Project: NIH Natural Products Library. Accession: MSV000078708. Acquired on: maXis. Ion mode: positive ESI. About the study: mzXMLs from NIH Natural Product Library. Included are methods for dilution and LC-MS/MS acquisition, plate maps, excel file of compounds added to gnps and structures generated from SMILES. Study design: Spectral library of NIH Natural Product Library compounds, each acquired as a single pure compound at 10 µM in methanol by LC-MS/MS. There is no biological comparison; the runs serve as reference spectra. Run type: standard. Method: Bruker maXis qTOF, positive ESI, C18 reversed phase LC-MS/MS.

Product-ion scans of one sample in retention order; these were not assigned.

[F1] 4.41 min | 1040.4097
m/e:
242.0487,254.0503,255.0506,281.9941,311.1464,312.1548,367.1393,368.1461,419.1634,420.1663,463.1515,482.7663,600.2588,601.2634,602.2631,603.2704,603.3129,733.6945
Relative:
7,5,5,5,6,6,14,11,13,8,20,6,100,39,14,18,7,5

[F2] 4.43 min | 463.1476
m/e:
121.9892,150.1767,202.0562,216.0648,217.0676,221.0482,222.0608,223.9398,226.8141,311.1015,321.9568,327.1006,336.1262,345.0810,419.1596,419.2569,420.1597,436.1193
Relative:
7,7,11,12,9,6,11,8,7,6,8,7,12,7,100,7,33,11

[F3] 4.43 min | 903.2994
m/e:
190.0258,222.0633,258.7253,290.6863,326.7743,330.9647,337.1243,352.4216,363.1808,391.1606,419.0776,419.1607,420.1593,421.1657,458.2173,463.1493,464.1529,752.0889
Relative:
6,7,6,7,6,8,6,7,7,6,6,98,36,7,6,100,40,6

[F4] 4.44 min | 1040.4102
m/e:
145.1368,242.0532,254.0455,367.1421,369.1346,394.1618,419.1610,420.1642,463.1471,464.1578,553.4648,600.2618,600.3653,601.2611,602.2619,603.2744,758.1706
Relative:
3,6,3,11,3,4,8,6,10,5,3,100,3,41,8,5,3

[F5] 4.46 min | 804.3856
m/e:
218.0928,242.0639,246.9029,285.9175,309.9042,339.1121,367.1384,491.2112,557.7847,562.9530,579.2954,598.6781,600.2584,601.2535,602.2709,640.7208,679.2533,787.6708
Relative:
19,27,24,20,20,20,29,18,29,19,34,19,100,52,51,20,23,24

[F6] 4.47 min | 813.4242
m/e:
156.9486,221.1307,242.0447,280.0751,367.1407,406.4453,420.1736,434.1589,446.0877,463.1547,481.9960,484.4592,512.0674,532.9114,566.7608,600.2599,601.2616,637.5961
Relative:
14,17,17,15,45,16,19,15,14,14,14,16,21,14,17,100,46,22

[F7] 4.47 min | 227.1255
m/e:
115.9609,124.1062,138.9647,155.9902,170.9463,184.1104,184.9702
Relative:
43,29,100,38,42,45,34

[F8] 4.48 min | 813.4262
m/e:
233.0912,254.0596,311.1317,367.1306,368.1413,395.1574,413.8779,433.0068,463.1332,467.2327,527.7048,579.2618,598.6391,600.2570,601.2557,603.2888,629.8503,714.9194
Relative:
20,23,15,23,27,20,15,19,15,19,18,16,18,100,73,17,15,16

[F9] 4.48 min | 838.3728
m/e:
242.0526,339.1136,340.1109,343.0462,349.1244,367.1441,464.1703,491.2068,516.0247,561.1222,600.2520,601.2607,602.1150,602.2577,634.7949,684.2472,714.4140,722.6511
Relative:
34,29,24,31,29,36,24,24,30,24,100,78,24,29,31,24,28,32

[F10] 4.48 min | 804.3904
m/e:
126.0985,128.9507,226.0470,243.0557,324.1347,355.1425,367.1417,368.1429,434.1565,501.8012,545.2538,600.2596,600.7983,601.2581,602.2539,604.2767,744.2756,802.5085
Relative:
31,35,31,29,33,29,48,48,28,24,31,100,30,48,28,29,30,33

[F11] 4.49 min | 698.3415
m/e:
126.9246,148.1080,176.1428,203.0965,217.0888,233.1580,235.1846,236.1846,320.2265,423.2280,435.9231,437.2164,440.9406,444.4875,466.1320,586.7777,601.2618,698.3392
Relative:
63,43,37,37,37,48,96,38,46,84,34,39,37,51,37,35,41,100

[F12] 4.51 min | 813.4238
m/e:
126.0943,128.1092,195.9790,254.0598,270.9875,325.2937,349.1358,368.0367,368.1374,390.0827,423.8581,440.8286,466.9582,530.5029,600.2586,601.2717,602.2726,811.5052
Relative:
25,25,22,26,22,25,24,26,34,22,28,25,23,31,100,77,40,26

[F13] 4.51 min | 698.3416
m/e:
124.1086,140.9782,162.1375,178.1165,233.1706,235.1843,236.1891,242.9197,339.1212,397.1586,415.3944,423.2267,440.1393,491.2209,510.2773,600.2769,625.6826,675.6852
Relative:
38,38,34,35,37,38,62,31,36,34,42,100,36,42,38,43,34,35

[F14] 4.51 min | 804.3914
m/e:
135.0097,217.0892,242.0569,264.1671,292.0554,319.1310,325.1286,339.1044,347.1175,367.1307,368.1230,510.1604,528.2408,574.1630,600.2590,601.2673,604.2582,802.3184
Relative:
8,10,21,8,9,8,10,15,9,14,9,12,11,10,100,53,8,8

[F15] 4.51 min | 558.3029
m/e:
131.0864,160.0792,165.0906,170.0993,174.1274,201.0966,202.1068,234.1259,270.1220,272.1017,330.2097,340.1656,340.2290,341.0482,384.1268,400.9516,446.7066,558.3048
Relative:
27,49,18,21,50,21,17,20,31,37,26,29,27,22,18,25,25,100

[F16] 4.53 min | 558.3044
m/e:
147.0733,161.0791,170.0550,174.0886,174.1261,192.1578,196.8180,224.9354,257.1031,272.1126,273.1046,313.9009,330.2259,340.1599,379.9911,420.7289,468.0637,558.3104
Relative:
23,21,18,18,77,23,18,20,21,19,29,19,19,18,20,19,19,100

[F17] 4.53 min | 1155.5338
m/e:
203.0828,250.0897,434.1516,435.1534,491.2105,492.2151,578.2773,579.2797,580.2865,581.2950
Relative:
5,4,19,6,31,10,100,36,14,4

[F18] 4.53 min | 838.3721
m/e:
126.0919,207.0583,242.0518,296.8534,339.1085,367.1415,369.1520,397.0630,514.3898,576.3057,578.2806,586.6577,592.7425,600.2575,601.2596,602.2583,616.2490,676.9474
Relative:
8,7,7,7,13,35,10,7,7,7,6,6,6,100,32,17,10,7

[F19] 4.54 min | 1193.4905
m/e:
158.9624,204.0877,234.1226,356.0059,367.1419,392.9847,440.0428,542.9330,578.2902,600.2658,601.2525,615.1131,616.2299,617.2313,618.2394,619.2404,974.0558,1108.2682
Relative:
14,14,11,11,13,11,20,14,11,22,17,17,100,56,35,11,15,14

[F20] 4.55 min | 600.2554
m/e:
126.0935,149.0955,186.1197,203.0795,217.0976,239.1834,242.0545,317.2631,324.1345,325.1388,339.1089,349.1281,367.1393,368.1350,369.1403,459.0434,569.7925,600.2603
Relative:
25,8,9,8,8,8,39,8,8,8,20,15,72,16,20,8,8,100

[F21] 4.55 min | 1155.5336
m/e:
110.9706,203.0823,234.1234,260.1065,338.4173,406.1495,434.1523,435.1570,491.2052,492.2117,493.2218,494.2334,574.3719,578.2768,579.2776,580.2902,581.2883,600.2651
Relative:
4,6,8,4,4,6,34,6,20,16,4,6,4,100,38,14,8,5

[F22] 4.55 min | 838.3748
m/e:
242.0535,261.1194,268.0724,346.0979,367.1382,368.1448,472.7858,542.8254,563.8600,583.2492,598.9362,600.1448,600.2557,600.3495,601.2604,602.2649,604.7367,735.1655
Relative:
18,8,10,10,34,16,8,9,11,10,8,12,100,10,73,25,8,9

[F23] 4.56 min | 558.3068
m/e:
174.1273,175.1343,201.1082,213.0928,233.0183,240.1293,256.1149,270.1352,272.1062,325.2105,330.2134,340.1715,363.9543,380.9225,451.2448,548.9361,555.2586,558.3052
Relative:
100,25,33,26,30,25,36,26,50,26,75,74,25,28,27,30,31,89

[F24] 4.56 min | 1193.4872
m/e:
196.0535,236.1672,362.8996,412.8582,419.8962,502.8540,514.1682,600.2581,603.2839,616.2384,617.2285,617.2783,618.2290,635.0657,684.1951,779.7145,828.0461,1027.0453
Relative:
23,21,20,24,26,27,20,62,25,100,67,21,59,22,23,19,20,21

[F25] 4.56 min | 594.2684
m/e:
121.0105,201.0326,203.0773,204.0863,214.1109,250.0887,258.0242,258.0868,259.0835,370.7941,392.1367,417.1397,435.1525,457.1988,491.2093,492.2174,492.7121,592.2770
Relative:
35,32,37,32,42,37,32,47,28,29,34,28,42,35,100,47,28,28

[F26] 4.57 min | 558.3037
m/e:
160.0799,173.1155,174.1288,213.1013,215.2306,220.9384,227.1285,239.9381,256.1076,269.0345,273.1066,312.1620,341.1700,430.2116,436.8585,451.2418,473.2316,558.3077
Relative:
37,26,100,19,20,20,24,20,38,24,22,20,32,21,20,25,21,81

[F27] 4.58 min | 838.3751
m/e:
242.0545,261.1057,337.7439,344.0164,367.1367,422.2281,463.1417,567.0781,585.6982,590.9311,600.2554,601.2552,602.2594,602.2754,602.2921,678.8382,705.2141,728.6825
Relative:
12,11,11,15,26,11,10,10,11,11,100,40,24,9,17,11,10,9

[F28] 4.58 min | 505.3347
m/e:
135.0025,145.0862,153.0215,175.8391,224.9949,273.1668,275.1111,298.0752,319.8383,329.8100,332.8568,341.1063,351.0846,391.0653,419.5047,439.1078,482.3018,505.3354
Relative:
4,13,11,11,8,12,6,11,9,5,9,8,8,5,8,9,7,100

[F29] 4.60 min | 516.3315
m/e:
135.0534,143.0836,144.0812,145.0599,153.0708,153.1127,170.0953,173.1340,174.1336,191.1557,213.1046,304.2393,305.2341,324.9129,326.1913,328.2073,330.2210,406.1085
Relative:
24,24,46,28,22,29,56,32,59,31,100,73,35,25,26,26,64,24

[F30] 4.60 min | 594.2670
m/e:
150.0717,163.0560,167.8328,175.0498,176.0636,203.0829,219.0993,250.0837,258.0883,272.1010,341.0980,416.2136,434.1625,440.8740,450.1324,491.2096,491.2555,492.2031
Relative:
13,18,12,12,13,33,13,16,53,19,14,16,14,14,14,100,13,68

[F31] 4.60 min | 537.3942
m/e:
174.1227,174.1568,190.9265,212.1845,254.1310,256.1027,296.1748,297.9517,313.1115,324.1686,344.8883,347.8553,386.2366,399.3904,414.2230,441.7018,520.7603,537.3977
Relative:
100,28,23,25,26,20,30,25,24,25,22,34,22,29,22,25,25,34

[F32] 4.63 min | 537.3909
m/e:
144.0821,174.1292,185.1113,232.1203,240.1187,254.1356,256.1112,296.1655,296.8846,308.1798,324.1710,330.1577,372.1565,377.2496,386.2087,414.2007,414.2298,525.2742
Relative:
57,100,25,23,73,26,60,24,30,25,56,43,26,30,25,39,42,27

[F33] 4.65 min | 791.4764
m/e:
135.0026,248.1494,250.1800,251.1936,322.8821,346.1537,370.9478,456.7483,461.9266,544.3067,557.8932,564.2997,565.2955,566.3041,567.3063,583.2979,602.9570,619.8115
Relative:
20,19,28,14,14,13,13,19,15,14,14,100,85,14,15,18,18,14

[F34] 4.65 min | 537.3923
m/e:
121.0807,132.8927,143.0249,144.0806,172.1147,174.1281,178.1296,232.1049,240.1129,253.0898,256.1115,262.1683,324.1739,330.1601,345.2138,370.2160,396.1792,414.2242
Relative:
17,16,16,25,21,100,20,15,35,17,33,15,18,20,18,17,18,21

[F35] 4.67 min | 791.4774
m/e:
226.1283,249.1661,250.1793,268.0432,324.1778,391.1639,495.1849,496.7629,504.1493,538.4115,540.0337,564.2950,565.2982,565.3641,566.3021,582.3942,704.6914,781.3885
Relative:
12,11,18,15,12,12,13,11,13,13,11,100,29,17,24,14,13,11

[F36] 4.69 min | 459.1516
m/e:
122.0572,122.1034,131.0885,156.9861,170.0153,170.0628,177.0871,178.9406,184.0384,198.0568,227.0057,231.1359,242.1072,242.9193,250.1787,269.0944,270.0869,350.2536
Relative:
100,30,37,37,45,29,35,39,35,37,47,34,40,33,30,34,32,31

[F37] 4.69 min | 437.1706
m/e:
100.1208,130.0661,147.0751,148.0815,149.0810,190.0722,191.0729,201.0539,202.0654,217.0894,218.0900,218.1135,226.1219,245.0815,262.1099,314.2147,316.1263,435.1051
Relative:
25,100,28,77,25,31,47,30,30,32,28,35,30,51,47,36,32,28

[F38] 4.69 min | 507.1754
m/e:
139.0539,175.9263,208.1221,240.0708,242.0980,269.0921,288.1363,319.1448,388.8724,389.2571,416.7863,416.9407,437.2957,460.9644,490.8365,501.0260,504.3146,505.3349
Relative:
14,13,13,14,14,18,16,15,13,13,13,18,15,18,16,19,16,100

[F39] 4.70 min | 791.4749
m/e:
107.0763,156.9836,207.2015,250.1837,341.9488,473.1669,500.8300,512.7928,539.1136,551.6442,562.2686,564.2944,565.2994,566.3073,612.6867,624.7213,635.7884,643.1263
Relative:
7,7,8,8,7,8,8,7,7,7,8,100,25,13,7,7,7,6

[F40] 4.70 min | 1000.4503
m/e:
170.0161,171.0286,173.9284,184.0349,284.0951,301.1172,459.1534,460.1548,460.8405,472.2189,484.1703,488.8191,535.0363,561.1177,564.2982,565.2861,683.6593,802.1537
Relative:
9,11,10,15,8,10,100,27,10,12,9,9,9,10,44,11,9,10

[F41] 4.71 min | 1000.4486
m/e:
172.9191,184.0379,186.7908,198.0556,214.1101,215.0779,242.1048,243.0866,270.1011,284.0884,311.6970,448.5078,459.1539,460.1511,461.1692,564.2936,565.3020,586.2424
Relative:
4,6,4,5,6,8,6,4,5,8,4,4,100,26,9,27,10,4

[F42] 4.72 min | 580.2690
m/e:
146.0307,152.0726,203.0780,218.0927,219.1020,234.1101,244.1242,245.1296,250.0909,258.0906,272.1020,318.0220,377.1946,391.1266,392.1429,433.9389,491.7404,577.9736
Relative:
45,45,42,100,52,48,70,48,53,43,47,58,58,49,57,49,53,43

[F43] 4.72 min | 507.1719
m/e:
160.0732,165.0928,176.0476,195.1043,279.0899,320.7394,369.8976,451.2052,473.1578,499.2718,500.0281,503.2912,504.3215,505.3316
Relative:
36,29,36,4,20,32,24,27,30,31,26,36,27,100

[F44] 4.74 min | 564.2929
m/e:
235.0917,262.0648,284.8919,304.0701,305.3552,337.1040,338.1097,345.9052,369.1478,371.0776,399.1951,437.4576,483.2419,500.3309,521.4777,530.0297,549.2735,564.2949
Relative:
8,7,9,7,7,7,7,8,8,9,6,7,6,9,8,7,7,100

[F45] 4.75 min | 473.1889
m/e:
101.9512,116.0787,149.0639,159.0726,161.9902,163.0076,201.0481,209.0923,226.1250,228.0653,228.1254,235.9622,284.1567,292.1228,296.9663,330.2366,411.1331,414.3476
Relative:
42,47,52,63,57,45,58,41,100,44,68,58,41,43,63,46,47,48

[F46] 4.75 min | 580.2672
m/e:
144.0858,203.0794,207.0638,218.1015,219.0873,222.0906,236.2436,250.0939,272.1184,297.1378,316.8660,346.1644,407.1516,429.1595,434.1363,464.8307,491.2015,493.2290
Relative:
60,88,48,72,47,45,35,100,37,61,54,40,53,36,49,38,39,61

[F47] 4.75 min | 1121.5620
m/e:
158.9697,172.1036,234.0218,317.1743,392.1759,484.8138,543.3127,566.2901,579.8461,580.2651,581.2674,581.4575,582.2624,583.2614,584.3550,741.6659,803.7097,963.7092
Relative:
18,16,16,22,18,22,27,16,25,100,36,17,26,19,17,20,17,17

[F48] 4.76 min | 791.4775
m/e:
124.0464,171.0869,172.1115,195.1017,250.1740,252.1817,360.0277,374.1706,401.9240,411.9854,543.3085,549.2717,550.2755,564.0990,564.2948,565.2990,566.2980,567.3083
Relative:
4,4,6,4,10,4,4,4,3,4,4,7,5,4,100,45,12,5

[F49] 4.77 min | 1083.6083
m/e:
225.2728,239.0758,250.1851,306.2224,321.2068,335.2651,352.1820,387.0222,498.1834,541.2646,542.3190,543.3187,564.3019,565.2947,761.6424,785.8233,809.2040,915.0486
Relative:
20,19,24,21,19,29,17,17,17,27,100,98,17,33,17,18,19,19

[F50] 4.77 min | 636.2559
m/e:
135.0650,136.0766,137.0635,146.9429,151.0656,174.0888,179.0605,225.9903,226.1266,227.1107,234.1307,245.9751,257.1268,269.1229,274.0921,434.7772,436.1976,521.2691
Relative:
66,43,49,46,49,48,50,51,62,100,52,44,56,46,45,46,47,51

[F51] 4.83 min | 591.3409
m/e:
203.0568,206.0256,220.1079,234.1255,250.0849,254.0118,288.3491,306.2642,307.1677,307.3134,308.1698,325.1789,326.1710,326.1964,337.1244,434.1392,434.1777,502.8317
Relative:
6,5,6,5,5,5,5,5,100,5,29,18,10,6,6,5,5,5

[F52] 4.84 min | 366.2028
m/e:
121.0672,128.0505,145.1054,160.0482,173.1077,209.0448,263.0163,267.1740,274.1118,284.1602,303.0854,306.7798,307.1656,323.1358,325.1747,337.1261,339.1317,359.1576
Relative:
29,30,37,33,28,27,27,32,31,27,30,29,100,33,30,33,32,39

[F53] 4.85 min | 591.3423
m/e:
307.1686,308.1726,309.1705,325.1781,326.1834
Relative:
100,31,4,20,4

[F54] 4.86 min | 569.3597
m/e:
109.1063,121.0666,122.0687,133.1035,135.0824,145.1055,147.0805,147.1163,151.1125,159.1169,161.0924,171.0796,185.1003,267.1728,268.1793,285.1862,286.1893,566.3790
Relative:
9,100,12,20,17,9,24,49,51,8,11,19,13,32,24,89,32,11

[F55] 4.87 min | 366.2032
m/e:
107.0867,147.1167,149.0483,158.0528,162.0461,171.0792,173.0948,199.1170,209.0967,222.0997,240.2312,285.2047,289.0459,307.1679,323.1288,341.1497,355.1089,360.1600
Relative:
20,22,23,20,22,23,27,20,21,20,46,28,22,100,20,32,30,21

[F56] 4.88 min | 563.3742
m/e:
197.9841,210.9948,235.9259,237.0676,241.2380,262.1716,271.2430,283.1113,284.1504,350.7905,371.2451,386.7327,396.7301,468.3481,475.7814,545.3613,558.4341,563.3786
Relative:
2,2,2,2,2,2,2,2,2,2,4,2,2,2,3,2,2,100

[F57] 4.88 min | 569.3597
m/e:
121.0665,122.0691,133.1090,135.0859,145.1008,147.1199,151.1168,159.0754,160.1199,187.0823,213.2674,216.9160,258.1652,267.1765,285.1867,286.1857,319.0988,567.8090
Relative:
100,24,34,30,14,30,55,15,15,14,16,14,15,26,38,34,19,19

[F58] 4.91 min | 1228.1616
m/e:
307.1715,308.1637,309.7114,322.1489,325.1781,487.1085,689.7451,740.9181,763.1090,769.2791,802.0291,880.7105,922.6432,930.3611,942.5663,943.9899,963.9130,988.5437
Relative:
32,38,34,34,34,30,27,27,24,38,31,26,25,29,29,100,25,26

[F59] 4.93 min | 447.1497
m/e:
152.0553,172.1009,204.9327,243.0928,259.1089,304.8687,336.1033,354.0721,355.1571,361.3123,367.0512,381.1086,403.1484,403.1635,403.1711,404.8695
Relative:
82,80,92,84,92,51,88,10,75,41,86,71,71,55,100,49

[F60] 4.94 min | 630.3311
m/e:
128.0368,144.0810,174.1285,178.0868,185.1135,217.1322,240.1229,256.1171,257.1136,268.1046,294.1501,323.2786,396.1954,397.1980,445.9990,447.1724,448.2674,630.3315
Relative:
26,29,100,26,29,22,21,23,29,22,23,23,70,40,26,22,34,41
